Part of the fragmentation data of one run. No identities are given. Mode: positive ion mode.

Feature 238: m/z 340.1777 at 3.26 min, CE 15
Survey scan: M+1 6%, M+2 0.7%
++++ > 50 %: m/z 165.1056 284.0195 140.9677 340.1747 300.8444 140.9200 199.0289 238.0085 247.0947 167.0880 224.0958 132.9945 160.0782
+++ 20–50 %: m/z 188.0677 194.9948 213.0524 247.0706 110.9746 143.0824 209.0521 282.1075 284.1189 241.9341 318.9858 173.0613 302.0310 142.0092 174.0546

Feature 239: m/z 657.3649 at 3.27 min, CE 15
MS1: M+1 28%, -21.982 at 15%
++++ > 50 %: m/z 657.3692 657.3565
++ 5–20 %: m/z 582.3832 200.9316 644.6570 577.5933 407.1564 477.8310 361.3240 399.0921 433.0596 530.7975 562.0732 227.0401 444.0473 127.0385 280.0043 341.8457 450.0659 239.9916 248.9602 652.9385 564.5024 224.0287 466.0403 235.0424 350.9611 295.1007

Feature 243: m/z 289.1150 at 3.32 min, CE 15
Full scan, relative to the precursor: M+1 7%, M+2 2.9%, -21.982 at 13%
++++ > 50 %: m/z 289.1149
+++ 20–50 %: m/z 167.9974 128.0609 215.1108
++ 5–20 %: m/z 212.8736 104.0236 144.0400 196.9453 251.0197 161.9832 203.1103 173.0614 224.1055 189.0072 209.1568 174.0609 175.0746 176.9622 193.9691 205.0129 116.0634 184.0735 223.0272 119.0500 149.0600 159.0950 161.0944 205.8729

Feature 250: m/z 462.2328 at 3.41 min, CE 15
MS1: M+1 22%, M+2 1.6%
++++ > 50 %: m/z 462.2336
+++ 20–50 %: m/z 270.0417
++ 5–20 %: m/z 287.1258 176.0795 334.1022 227.0974 444.2176 271.0580 145.0990 269.0795 324.6612 260.0030 326.3430 403.1352 144.1025 199.0163 276.0353 428.1706 108.9958 326.0809 331.1387 429.0851 123.1233 201.9344 216.1432 227.1324 321.9321 326.9819

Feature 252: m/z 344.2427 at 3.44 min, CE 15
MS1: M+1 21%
++++ > 50 %: m/z 344.2438
+++ 20–50 %: m/z 324.3685 147.1152
++ 5–20 %: m/z 123.1171 144.0992 169.2182 219.8404 225.0873 208.7880 204.0570 160.8892 108.8632 131.0710 257.0083 319.3740 193.0558 233.2176 234.0106 288.9067 151.0533 289.9422 206.0673 229.9877 258.0454 117.1566 133.9787 223.2770 105.0699

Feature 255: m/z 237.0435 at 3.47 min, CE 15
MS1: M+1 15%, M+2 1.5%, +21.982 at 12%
++++ > 50 %: m/z 132.9039 167.9158 133.9113
+++ 20–50 %: m/z 156.8907 210.1153 149.9059 145.0695 150.9142 134.9123 163.1124 190.8903 154.9033 188.8578 135.0460 151.9259
++ 5–20 %: m/z 130.0670 198.0125 235.0299 220.1702 158.0189 167.0400 121.9819 183.0936 185.9235 152.9203 165.0714 105.0707 136.9309

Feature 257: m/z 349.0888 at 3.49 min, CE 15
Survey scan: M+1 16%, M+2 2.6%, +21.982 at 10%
++++ > 50 %: m/z 300.1744 192.9412 150.8131 204.8373 162.0917 125.1257
+++ 20–50 %: m/z 125.8638 141.1147 275.2131 110.9918 109.9837 122.8616 160.8189 206.8304 290.8631 215.8615 267.1792 121.9196 140.9418 222.8807 286.0045 292.2253 188.0475 204.0736 236.2479 262.9785 341.7964 240.9465

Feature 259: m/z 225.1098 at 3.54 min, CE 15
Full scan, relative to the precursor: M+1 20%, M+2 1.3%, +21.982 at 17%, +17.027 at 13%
++++ > 50 %: m/z 132.9036 167.9195 167.0655 145.0420 170.0589 168.9237 173.0807 190.9601
+++ 20–50 %: m/z 149.9068 152.0623 152.0782 146.0261 166.9786 134.0957 181.0529 171.0923 125.0226 169.0771 144.0321 186.9877 171.1522 209.0301 153.9113 130.0797 133.1607 174.0000 210.0209 173.9860

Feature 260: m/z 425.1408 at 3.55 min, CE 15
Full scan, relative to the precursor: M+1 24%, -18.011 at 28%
++++ > 50 %: m/z 191.0745 264.8010 273.1459 266.9606 125.0249 152.0526 189.0589 209.0466 340.7922 204.9361 297.1034 170.0611 309.8174
+++ 20–50 %: m/z 231.0285 233.1494 236.9488 253.1176 303.0231 130.0789 213.1579 286.9959 301.0576 378.0095 335.0507 111.8930 149.9974 174.9155 189.1611

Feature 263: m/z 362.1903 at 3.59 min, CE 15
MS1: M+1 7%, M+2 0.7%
++++ > 50 %: m/z 276.0409 162.0371 263.9963 261.0798 213.0887 193.0951 272.0706 202.9824 349.4109 232.1024 116.0638 347.7502 122.0252
+++ 20–50 %: m/z 141.9755 337.1512 252.0025 271.1989 218.0149 225.0566 273.9541 321.9322 181.0619 313.9241 252.1387 200.0134 292.0160 345.9388 139.0047

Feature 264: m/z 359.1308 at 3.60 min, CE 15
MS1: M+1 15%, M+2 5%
++++ > 50 %: m/z 183.1025 320.3615 103.0542 203.9550 321.0465 159.0846 277.0761 292.1243 124.0076 150.9162 163.0457 186.8656 297.0833 259.0294 274.8940 285.9965 255.8436 198.9824 221.8368
+++ 20–50 %: m/z 173.9817 201.0564 230.1181 235.0000 142.0108 318.9535 346.0649 144.0328 334.0154

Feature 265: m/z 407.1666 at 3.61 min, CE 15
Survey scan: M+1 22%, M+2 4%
++++ > 50 %: m/z 161.0622 234.0752 233.1145 175.9953 290.3423 245.0231 402.8064
+++ 20–50 %: m/z 259.0600 154.0529 233.1238 249.9179 264.8767 105.0328 187.0481 205.1468 234.1145 316.0366 357.9553 199.0165 117.0690 271.9984 220.0672 343.1397 344.9138 192.8657 249.0388 264.8004 275.0600

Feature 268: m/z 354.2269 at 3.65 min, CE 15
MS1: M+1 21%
++++ > 50 %: m/z 135.0826 234.8683 354.2292 119.0178 139.0859 105.0713 189.0770 328.1536 235.8349 237.1716 184.8871 177.9956 172.9930
+++ 20–50 %: m/z 241.9872 294.9057 205.1013 249.0064 302.2847 340.1424 216.1002 304.1370 173.0733 253.0078 268.0659 301.9900 185.0600 336.1830 146.9449

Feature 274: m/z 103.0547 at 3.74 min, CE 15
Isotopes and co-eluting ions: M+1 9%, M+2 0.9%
++++ > 50 %: m/z 103.0537
++ 5–20 %: m/z 102.0487

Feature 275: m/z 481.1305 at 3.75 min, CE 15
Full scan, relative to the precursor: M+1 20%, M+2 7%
++++ > 50 %: m/z 307.1161 465.1324 307.1093 222.8078 466.1323
+++ 20–50 %: m/z 289.1061 391.8918 232.9873 373.1332 279.9911 131.0496 174.9780 272.0279 219.0682 400.2096 305.0941 456.3551 205.9343 222.0769 309.0778 179.1189 244.0295 302.1126 355.1161 261.0923 373.1196 378.3250 136.9899

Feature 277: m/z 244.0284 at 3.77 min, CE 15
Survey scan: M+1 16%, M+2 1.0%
++++ > 50 %: m/z 121.8486 147.9121 236.0589 223.2547 160.9917
+++ 20–50 %: m/z 146.0384 121.1428 162.9862 131.0432 170.0590 117.0571 171.0935 202.0906 122.9416 150.9304 116.0590 143.8936 106.0632 119.0852 209.8081 244.0302 125.9775 162.9337 199.9083 200.2085 226.9117 115.0559 133.0531

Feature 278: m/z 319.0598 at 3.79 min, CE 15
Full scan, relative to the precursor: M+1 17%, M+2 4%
++++ > 50 %: m/z 247.8486 309.1355 226.0861 258.9050 227.8855 199.0880 150.0386 166.0555 141.8322 160.0504 204.9237 120.9624 292.0377 302.9205 156.8869 201.0965 203.0382 128.0641 172.8657 193.9547 265.0861 239.0265 164.0817 171.1174 173.1326 180.0896 206.0233 215.0831

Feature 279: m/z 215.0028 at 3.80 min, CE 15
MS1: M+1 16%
++++ > 50 %: m/z 119.0852 133.1054 190.0887 195.0345 154.0116 118.9229
+++ 20–50 %: m/z 176.9990 173.0831 131.0508 172.0655 116.9306 151.0110 146.0273 136.9273 145.0661 169.0664 175.0623 116.0567 136.9324 184.1681 132.9025 135.0909 144.0574 144.0968 172.9986 179.0773 200.0701 147.9947

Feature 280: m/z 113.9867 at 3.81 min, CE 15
++++ > 50 %: m/z 106.2886

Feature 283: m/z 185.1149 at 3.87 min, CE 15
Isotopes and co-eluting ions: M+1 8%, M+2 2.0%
++++ > 50 %: m/z 115.0546 102.9596 172.0513 153.0514 132.9013

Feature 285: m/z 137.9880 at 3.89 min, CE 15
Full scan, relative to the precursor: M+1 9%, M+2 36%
++++ > 50 %: m/z 116.0591

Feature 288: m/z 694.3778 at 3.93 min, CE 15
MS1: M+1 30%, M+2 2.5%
++++ > 50 %: m/z 543.7269 356.2635 227.1153
+++ 20–50 %: m/z 487.5759 669.3148 686.0232 214.0790 394.9333 432.2642 504.1378 579.2688 679.6097 458.3235 558.1479 666.7613 341.1852 356.8379 199.0760 340.3577 482.8895 521.2823 206.0500 253.0149 515.0549 363.9961 542.6074 682.9636 622.3282

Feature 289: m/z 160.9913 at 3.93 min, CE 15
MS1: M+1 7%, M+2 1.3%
++++ > 50 %: m/z 117.0723

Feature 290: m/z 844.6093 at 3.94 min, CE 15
++++ > 50 %: m/z 500.3104 446.9608 799.1243 370.6554 719.7487 183.0612 626.0014 813.6089
+++ 20–50 %: m/z 211.1440 356.3596 674.1520 365.9390 717.2976 831.1160 485.2122 523.6063 741.7795 423.1543 517.0369 285.0728 440.2346 519.1826 637.0590 696.0024 453.8859 463.8134 496.3474 643.6615

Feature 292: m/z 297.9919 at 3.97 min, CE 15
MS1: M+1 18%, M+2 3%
++++ > 50 %: m/z 119.0861 200.0704 283.3459 204.9311 149.9734 229.1052 136.9300 171.1248 193.2217
+++ 20–50 %: m/z 175.0638 235.0641 196.7903 257.1277 265.1434 187.0885 122.9754 172.0542 209.9388 224.2465 176.9630 120.0554 132.9029 171.0467 155.0740 195.2176 283.0622 247.1841 162.8996

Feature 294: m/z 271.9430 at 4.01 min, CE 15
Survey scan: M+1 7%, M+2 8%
++++ > 50 %: m/z 132.9051 176.9659 168.9260
+++ 20–50 %: m/z 110.9757 190.0990 250.8392 155.0873 189.8802 199.0711 135.1165 137.0605 237.0387 209.0316 150.9110 105.0701 233.0665 175.1468 206.8240 113.0069 149.0615 155.0659 181.0499 193.8703 210.8733 133.9059 233.0925 141.0524 165.0732

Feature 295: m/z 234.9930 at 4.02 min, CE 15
++++ > 50 %: m/z 149.9056 132.9044 133.9131
+++ 20–50 %: m/z 134.8937 149.9109 133.0659 193.9311 168.9266 161.0576 118.0430 184.9050 151.9211
++ 5–20 %: m/z 179.9724 163.0233 150.9147 152.0633 122.0561 200.9294 109.0643 167.9169 135.0439 167.0124 169.9269 108.9593 135.0124 195.9795 133.9057 177.9043

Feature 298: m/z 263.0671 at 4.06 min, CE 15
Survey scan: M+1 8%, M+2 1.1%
++++ > 50 %: m/z 132.9059 156.8891 245.0674 204.0143 128.0475 187.0703 147.9813 133.0323
+++ 20–50 %: m/z 178.0774 169.9342 202.0757 203.0571 222.0857 196.1236 179.0317 201.1091 139.9865 195.8744 223.1104 163.9810 141.0585 149.9038 165.0255 181.9301 203.1007 231.8337 153.0251 135.9063

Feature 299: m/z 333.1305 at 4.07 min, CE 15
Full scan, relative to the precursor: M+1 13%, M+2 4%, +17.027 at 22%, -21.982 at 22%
++++ > 50 %: m/z 140.9174 249.0775 130.0672 250.8595 230.0983 177.0664 146.0964 155.0777 176.0011 254.8285 158.0988 181.8949 212.8721 217.8667 277.0679 198.0762
+++ 20–50 %: m/z 135.9946 235.1487 173.1539 161.9746 176.9968 258.9438 200.8302 217.0178 117.0689 288.1260 309.8404 131.0149

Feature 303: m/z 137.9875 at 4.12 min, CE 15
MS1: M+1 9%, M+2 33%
++++ > 50 %: m/z 103.9820

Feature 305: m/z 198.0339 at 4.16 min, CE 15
++++ > 50 %: m/z 128.0636
+++ 20–50 %: m/z 141.0690 143.0857 120.9532
++ 5–20 %: m/z 129.0724 145.0648 142.0759 138.9659 140.9599 130.0763 169.0658 148.9932 115.0533 183.1124 145.1026 156.0874 116.0587 142.0382 155.0876 125.0254 153.0718 131.0883 152.0633 155.0804
+ ≤ 5 %: m/z 129.0672

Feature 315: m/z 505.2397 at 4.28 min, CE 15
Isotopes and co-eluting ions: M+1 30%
++++ > 50 %: m/z 333.1310
+++ 20–50 %: m/z 329.1012
++ 5–20 %: m/z 197.0793 268.0706 314.0777 285.0793 343.1669 294.1449
+ ≤ 5 %: m/z 269.1071 269.1021 386.9420 169.0908 299.0556 330.1065 316.8678 153.0538 280.0684 170.0362 226.9081 245.0966 383.6574 237.7544 144.9800 331.1054 271.0621 285.1562 313.0715 197.0843

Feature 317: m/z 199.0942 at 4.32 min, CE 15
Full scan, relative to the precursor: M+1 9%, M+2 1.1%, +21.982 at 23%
++++ > 50 %: m/z 103.0806 191.0886 157.9985 143.9764 102.9405 184.2388
+++ 20–50 %: m/z 139.8849 133.0173 154.0118 173.0196 107.0492 131.0486 138.9628 186.8779 193.1013 194.1159 120.9530 140.8656 169.8668 102.9442 123.9055 148.0580 148.0770 187.0224 105.0157 176.8362 185.8502 105.0697

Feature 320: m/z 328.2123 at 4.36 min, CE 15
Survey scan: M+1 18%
++++ > 50 %: m/z 209.8725
+++ 20–50 %: m/z 227.8817 227.8866
++ 5–20 %: m/z 249.8322 210.8729 245.8974 217.8384 230.8334 229.8689 135.0303 168.0711 232.8300 133.1005 211.8631 197.0585 217.8451 210.8839 227.9106 190.8757 229.8804 167.0721 204.8366 212.8764 147.1606 210.2624 246.8956 232.1442 285.1406

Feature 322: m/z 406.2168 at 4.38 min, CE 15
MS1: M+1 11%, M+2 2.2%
++++ > 50 %: m/z 406.2165
++ 5–20 %: m/z 282.1327 310.6635 228.9039 192.9368 396.0421 381.0674 375.8032 402.2289 170.9724 344.3605 367.6842 197.0290
+ ≤ 5 %: m/z 119.0448 275.2800 305.3563 331.2056 190.0852 233.1535 235.0920 147.9883 214.1101 346.7974 226.9975 266.8899 289.0734 331.8105 396.7202

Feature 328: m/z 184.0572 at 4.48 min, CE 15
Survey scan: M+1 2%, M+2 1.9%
++++ > 50 %: m/z 158.9827 151.0560 169.0639
+++ 20–50 %: m/z 141.0695 124.9329

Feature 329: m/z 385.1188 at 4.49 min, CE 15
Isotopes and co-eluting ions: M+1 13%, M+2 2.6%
++++ > 50 %: m/z 239.9633 206.8712 315.2616 259.1471 313.1812 184.1250 193.0741 265.3039 357.0739 326.0980 327.8095
+++ 20–50 %: m/z 196.9987 189.8351 190.1088 370.1191 207.8783 253.8671 270.0790 270.7899 317.1465 119.0517 147.1200 193.0465 253.1260 292.0683 344.8094 212.0363 249.8387

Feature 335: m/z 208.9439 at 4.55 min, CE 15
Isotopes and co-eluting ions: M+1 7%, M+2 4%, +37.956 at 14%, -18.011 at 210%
++++ > 50 %: m/z 128.0609 132.9011 150.9142 122.9708 115.0543 118.0287 149.9112
+++ 20–50 %: m/z 152.9503 169.9153 140.9578 122.9496 167.9140 169.9080 179.0820 149.9058 140.9673 179.9182 122.0049 151.9061 169.9269 126.9501 151.1796 152.0634 107.0582 191.1065 146.9794 158.0754
++ 5–20 %: m/z 132.9062

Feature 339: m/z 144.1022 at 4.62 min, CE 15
++++ > 50 %: m/z 104.0504
+++ 20–50 %: m/z 144.0988 121.0646 144.1056 115.0509

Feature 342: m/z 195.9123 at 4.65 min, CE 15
++++ > 50 %: m/z 114.9490 156.8936 130.0497 143.1245 165.0585 193.0486 155.1561 116.8626 174.0524 138.9667 171.1051 118.8416 106.8906
+++ 20–50 %: m/z 127.9458 121.0200 124.9683 154.0731 164.0061 139.0551 163.1913 108.0553 136.1825 118.9208 166.0543 189.2086 113.9646 119.0885 157.7995

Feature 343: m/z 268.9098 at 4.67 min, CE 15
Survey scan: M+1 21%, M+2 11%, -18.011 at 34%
++++ > 50 %: m/z 182.9360 208.8615 187.8806 139.9616 121.0226 148.9259 129.0654
+++ 20–50 %: m/z 209.9373 172.0898 204.1569 125.0617 131.0184 223.0509 135.1379 158.1487 155.0739 249.2617 114.9013 186.0899 190.9479 173.0577 156.0741 225.7807 109.1008 198.9285 130.0520 173.0646 160.9890

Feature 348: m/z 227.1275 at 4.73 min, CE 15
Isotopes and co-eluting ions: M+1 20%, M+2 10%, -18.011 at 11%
++++ > 50 %: m/z 159.0793 132.9046 167.9181 168.9806 151.9033 190.9309 223.9065 178.9420
+++ 20–50 %: m/z 150.9159 156.8918 185.9984 142.0404 115.0560 202.1115 139.0555 155.0849 150.9083 168.0670 181.0825 121.0634 143.9304 135.0801 176.8953 125.0983 154.0666 166.9332 178.9809 153.0679

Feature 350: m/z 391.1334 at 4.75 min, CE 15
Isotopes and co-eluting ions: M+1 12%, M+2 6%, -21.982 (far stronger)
++++ > 50 %: m/z 232.0695 149.0238 162.9712 269.9374 218.0260 301.7581 293.7691 133.1029
+++ 20–50 %: m/z 267.8434 284.8046 310.8059 180.0244 253.9786 177.9958 189.1311 264.8356 200.1324 288.8574 290.8707 363.8224 312.8086 352.9814 118.9971 143.0889 298.0712 178.1242 240.8783 264.8012

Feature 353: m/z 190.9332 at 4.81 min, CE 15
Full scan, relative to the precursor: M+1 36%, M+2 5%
++++ > 50 %: m/z 130.9558 107.0493
+++ 20–50 %: m/z 135.8909 107.0423 104.9592 173.1085 116.9291 173.9702 164.0874 158.0980
++ 5–20 %: m/z 132.9050 135.0452

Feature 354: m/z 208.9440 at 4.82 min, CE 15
++++ > 50 %: m/z 120.9555 132.0367 179.9313 132.9039 149.9083 110.9946 136.0117
+++ 20–50 %: m/z 104.9596 172.8693 179.0394 167.9146 145.0648 138.9642 140.9667 150.9136 150.9836 163.0067
++ 5–20 %: m/z 135.0655 162.9680

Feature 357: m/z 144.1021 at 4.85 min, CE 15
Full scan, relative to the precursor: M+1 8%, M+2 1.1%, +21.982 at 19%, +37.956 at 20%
++++ > 50 %: m/z 115.0536 129.0669 144.1002 120.1358 110.8940
+++ 20–50 %: m/z 104.9386 108.9221 125.1434

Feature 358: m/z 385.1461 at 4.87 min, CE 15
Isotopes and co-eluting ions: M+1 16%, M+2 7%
++++ > 50 %: m/z 192.0944 382.0098 247.1123 259.8434 175.8390 240.9326 307.0023 187.9798 121.0100 240.8708 239.0892 149.0268 109.1040 348.8354 345.0728 231.0656 213.8383 286.7904
+++ 20–50 %: m/z 214.1291 230.8264 298.9963 377.7559 247.0329 179.0239 194.0391 295.1391 362.8015 382.8762

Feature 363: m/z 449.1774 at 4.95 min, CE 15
++++ > 50 %: m/z 449.1776 274.1453 189.0543
++ 5–20 %: m/z 171.0444 275.1450 161.0603 275.1665 190.0598 364.2411 281.9423 233.9582 371.0363 256.1339 258.9768 358.8745 370.7711 188.1082 264.9797 330.8303
+ ≤ 5 %: m/z 143.0504 406.1895 107.0852 286.0140 359.0060 190.9146 197.1332 211.0779 147.0434

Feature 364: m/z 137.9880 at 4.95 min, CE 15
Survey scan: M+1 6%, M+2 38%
++++ > 50 %: m/z 109.0675

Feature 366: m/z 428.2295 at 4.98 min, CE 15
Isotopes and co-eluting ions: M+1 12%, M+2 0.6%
++++ > 50 %: m/z 428.2281
++ 5–20 %: m/z 396.2218 155.0957 410.7641 145.8756 229.1341 388.4127 281.7993 361.7243 424.8986 236.1039 379.3861 186.1331 202.7740 386.4546 369.1239 145.0990 391.0757 121.0984 237.7964 405.3403 154.8037 196.1336 221.9712 354.1495 364.8090 229.0968 253.0549

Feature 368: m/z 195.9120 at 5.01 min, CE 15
++++ > 50 %: m/z 120.9543 133.0651 113.9647
+++ 20–50 %: m/z 180.0981 103.9950 153.0422 136.9299 169.0730 101.0015 109.0678
++ 5–20 %: m/z 138.9536 138.9629

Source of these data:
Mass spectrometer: Waters SYNAPT G2-S
